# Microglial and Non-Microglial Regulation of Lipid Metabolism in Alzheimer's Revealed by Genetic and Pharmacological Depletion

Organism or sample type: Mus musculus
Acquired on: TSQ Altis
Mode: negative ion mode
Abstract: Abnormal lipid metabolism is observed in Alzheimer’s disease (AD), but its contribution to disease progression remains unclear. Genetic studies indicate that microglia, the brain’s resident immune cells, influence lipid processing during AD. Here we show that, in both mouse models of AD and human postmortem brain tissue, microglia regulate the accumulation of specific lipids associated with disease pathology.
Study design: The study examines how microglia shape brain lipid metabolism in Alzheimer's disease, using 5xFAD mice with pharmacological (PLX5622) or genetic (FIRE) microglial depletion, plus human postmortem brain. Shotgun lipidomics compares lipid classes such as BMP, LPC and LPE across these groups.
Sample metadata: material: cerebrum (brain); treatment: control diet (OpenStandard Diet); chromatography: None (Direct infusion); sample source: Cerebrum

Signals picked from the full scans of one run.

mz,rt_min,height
946.1,0.05,3.6e4
963.2,0.08,6.1e4
994.0,0.08,3.1e4
605.3,0.09,6.6e4
966.0,0.09,6.1e4
683.8,0.09,4.5e4
715.4,0.11,7.5e4
762.1,0.11,7.5e4
889.8,0.11,7.4e4
863.8,0.11,6.9e4
806.7,0.11,5.7e4
676.5,0.11,4.3e4
743.3,0.11,4.2e4
843.5,0.11,3.9e4
827.6,0.11,3.9e4
617.4,0.11,3.8e4
602.7,0.12,1.1e5
735.8,0.12,8.1e4
629.7,0.12,7.2e4
812.9,0.12,7.1e4
718.6,0.12,7.1e4
937.0,0.12,6.7e4
665.6,0.12,6.3e4
650.4,0.12,6.1e4
899.5,0.12,5.5e4
953.8,0.12,3.2e4
652.6,0.13,8.8e4
677.2,0.13,8.7e4
773.9,0.13,8.1e4
838.9,0.13,7.3e4
734.4,0.13,7.3e4
811.3,0.13,7.3e4
667.7,0.13,7.2e4
763.9,0.13,6.6e4
853.4,0.13,6.2e4
760.8,0.13,5.5e4
948.0,0.13,5.4e4
663.2,0.13,5.1e4
949.7,0.13,5.0e4
974.3,0.13,4.7e4
